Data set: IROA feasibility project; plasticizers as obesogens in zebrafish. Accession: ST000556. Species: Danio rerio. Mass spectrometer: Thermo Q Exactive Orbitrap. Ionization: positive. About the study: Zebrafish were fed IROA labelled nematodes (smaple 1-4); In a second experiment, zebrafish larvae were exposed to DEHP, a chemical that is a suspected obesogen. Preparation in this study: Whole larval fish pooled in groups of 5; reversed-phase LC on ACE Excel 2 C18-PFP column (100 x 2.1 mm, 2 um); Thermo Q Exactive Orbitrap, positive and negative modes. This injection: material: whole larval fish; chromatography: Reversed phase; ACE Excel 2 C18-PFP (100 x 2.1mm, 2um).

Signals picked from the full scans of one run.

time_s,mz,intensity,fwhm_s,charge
685,350.091,5.2e4,3,-
685,250.064,5.2e4,2,-
685,223.096,3.3e5,2,1
685,181.122,1.0e5,3,-
685,277.143,7.3e4,3,-
685,311.196,6.7e4,3,-
685,878.308,6.3e4,2,-
685,185.627,6.2e4,123,-
685,142.525,6.1e4,3,-
685,317.135,5.7e4,2,-
685,132.540,5.0e4,2,-
686,152.552,2.8e5,3,-
686,123.033,2.0e5,3,-
686,289.049,1.8e5,3,1
686,569.218,1.6e5,2,1
686,186.054,1.4e5,2,-
686,330.076,1.1e5,2,-
686,133.520,9.8e4,3,-
686,167.537,8.9e4,2,-
686,156.030,8.5e4,1,-
686,79.054,7.7e4,1,-
686,135.558,6.1e4,2,-
686,98.096,5.6e4,3,-
686,363.121,5.4e4,3,-
686,469.162,4.3e4,2,-
686,185.060,2.4e5,2,2
686,190.086,2.2e5,2,-
686,107.049,2.0e5,2,-
686,91.053,1.6e5,2,-
686,141.044,1.6e5,3,-
686,124.515,8.9e4,3,-
686,884.329,8.3e4,1,1
686,413.101,7.8e4,2,-
686,550.242,6.5e4,1,2
686,369.112,5.8e4,2,-
686,862.345,5.7e4,1,-
686,245.059,5.7e4,3,-
686,597.215,2.2e5,2,1
686,333.583,2.2e5,2,2
686,192.065,2.1e5,2,-
686,77.038,2.0e5,2,-
686,232.058,1.9e5,2,-
686,834.347,1.6e5,2,1
686,249.563,1.5e5,2,-
686,148.076,1.4e5,2,-
686,361.613,1.3e5,2,2
686,257.081,1.1e5,2,-
686,856.326,8.8e4,2,-
686,205.573,8.2e4,2,-
686,304.094,6.7e4,1,-
686,172.045,6.7e4,3,-
686,121.077,5.5e4,3,-
686,261.031,5.2e4,3,-
686,307.059,4.6e4,2,-
686,144.563,2.3e5,2,-
686,151.533,1.1e5,3,-
686,386.138,9.5e4,3,-
686,156.070,9.5e4,2,-
686,389.645,8.3e4,1,2
686,104.062,7.8e4,2,-
686,79.054,7.2e4,1,-
686,417.678,6.5e4,1,-
686,153.054,4.8e4,1,-
686,160.539,4.2e4,2,-
687,84.057,7.6e4,5,-
687,636.224,7.0e4,1,1
687,409.151,5.5e4,1,-
687,873.354,5.0e4,1,-
687,226.559,2.5e5,2,2
687,614.245,2.2e5,1,1
687,204.566,1.1e5,1,-
687,317.195,1.0e5,2,-
687,171.138,9.5e4,4,-
687,608.225,7.8e4,2,-
687,592.262,4.7e4,1,-
687,437.183,4.4e4,1,-
687,118.065,2.3e5,4,-
687,248.555,1.9e5,2,-
687,144.081,1.2e5,3,-
687,339.176,1.2e5,2,1
687,675.238,5.9e4,2,-
687,299.185,5.6e4,2,-
687,143.040,4.8e4,2,-
687,276.586,4.4e4,2,-
687,334.221,4.3e4,2,-
688,88.023,2.2e5,5,-
688,343.106,1.9e5,2,1
688,653.256,1.8e5,2,1
688,117.057,1.4e5,2,1
688,150.525,8.8e4,2,-
688,170.060,6.2e4,2,-
688,74.023,5.1e4,3,-
688,102.063,4.8e4,2,-
688,311.182,4.6e4,3,-
688,269.068,4.3e4,1,-
688,111.541,3.4e5,6,-
688,631.276,2.8e5,2,1
688,132.081,2.6e5,2,1
688,187.087,2.1e5,2,-
688,268.060,1.9e5,2,2
688,203.081,9.7e4,2,-
688,271.068,9.6e4,2,-
688,171.038,8.8e4,2,-
688,304.141,8.0e4,2,-
688,154.539,7.9e4,3,-
688,108.536,7.5e4,3,-
688,143.072,6.7e4,2,-
688,609.293,5.8e4,2,1
688,84.044,5.3e4,256,-
688,175.576,4.9e4,2,-
688,163.544,4.6e4,2,-
688,261.159,4.5e4,2,-
688,328.060,2.7e5,3,1
688,336.192,2.6e5,2,1
688,246.065,2.6e5,2,2
688,261.087,5.9e4,2,-
688,647.241,5.5e4,2,1
688,476.195,4.7e4,2,-
688,142.539,2.7e5,3,-
688,147.068,1.3e5,2,-
688,384.123,1.2e5,3,1
688,183.566,6.3e4,2,-
688,144.020,4.3e4,2,-
688,224.070,7.9e4,2,-
689,100.510,6.0e4,77,-
689,349.112,7.9e4,4,-
689,429.282,6.3e4,5,-
689,369.189,5.3e4,2,-
689,389.102,4.4e4,2,-
689,83.517,4.3e4,2,-
689,123.049,2.2e5,25,-
690,82.022,1.2e5,4,-
690,109.522,1.1e5,410,-
690,407.299,5.3e4,5,1
690,102.006,7.7e4,2,-
690,103.037,5.6e4,48,-
690,424.327,1.7e5,5,1
691,143.997,2.4e5,64,1
691,79.018,2.4e5,7,-
691,82.022,1.3e5,5,-
692,92.522,2.0e5,45,-
692,227.164,6.3e4,3,-
692,251.127,4.8e4,3,1
692,183.091,4.4e4,2,-
692,90.549,4.3e4,3,-
692,245.174,1.5e5,2,1
693,89.507,1.3e5,8,-
693,195.137,6.5e4,3,-
693,151.075,1.7e5,4,1
693,148.977,4.2e4,58,-
693,73.532,5.8e4,9,-
693,83.517,5.3e4,5,-
693,230.247,4.5e4,3,1
694,343.295,8.1e4,3,1
694,102.060,8.0e4,16,-
695,186.019,5.2e4,67,-
695,152.947,4.2e4,66,-
695,376.201,3.1e5,3,1
695,168.016,6.4e4,57,-
695,169.159,8.0e4,10,-
695,377.203,7.5e4,3,1
695,83.536,4.2e4,42,-
695,111.522,6.0e4,77,-
696,229.143,1.1e5,3,-
696,90.504,5.0e4,12,-
696,293.109,4.3e4,2,1
696,272.221,5.3e4,2,-
696,127.111,4.4e4,5,-
697,102.062,6.1e4,3,-
698,73.532,5.0e4,5,-
698,83.517,4.6e4,4,-
698,82.022,1.4e5,5,-
698,137.132,1.3e5,3,1
699,79.018,2.4e5,3,-
699,145.122,9.1e4,2,-
699,289.236,8.8e4,2,1
699,169.122,5.6e4,14,-
699,193.974,4.8e4,70,-
699,295.227,3.6e5,3,1
699,89.507,1.2e5,6,-
699,73.065,6.1e4,3,-
700,255.158,1.4e5,2,1
700,272.185,6.1e4,2,-
700,205.614,2.6e5,4,2
701,353.228,3.3e5,4,1
701,313.236,3.2e5,4,1
701,79.018,2.3e5,2,-
701,185.114,6.1e4,64,-
701,353.156,8.5e4,3,1
701,113.059,5.7e4,3,-
701,348.201,1.4e5,2,1
702,225.147,1.5e5,3,1
702,83.517,4.6e4,4,-
703,73.532,5.6e4,5,-
705,109.101,5.9e4,4,-
705,155.106,1.3e5,4,1
705,247.130,4.9e4,3,-
705,102.061,7.2e4,32,-
705,279.158,5.8e4,3,1
706,194.118,5.3e4,256,-
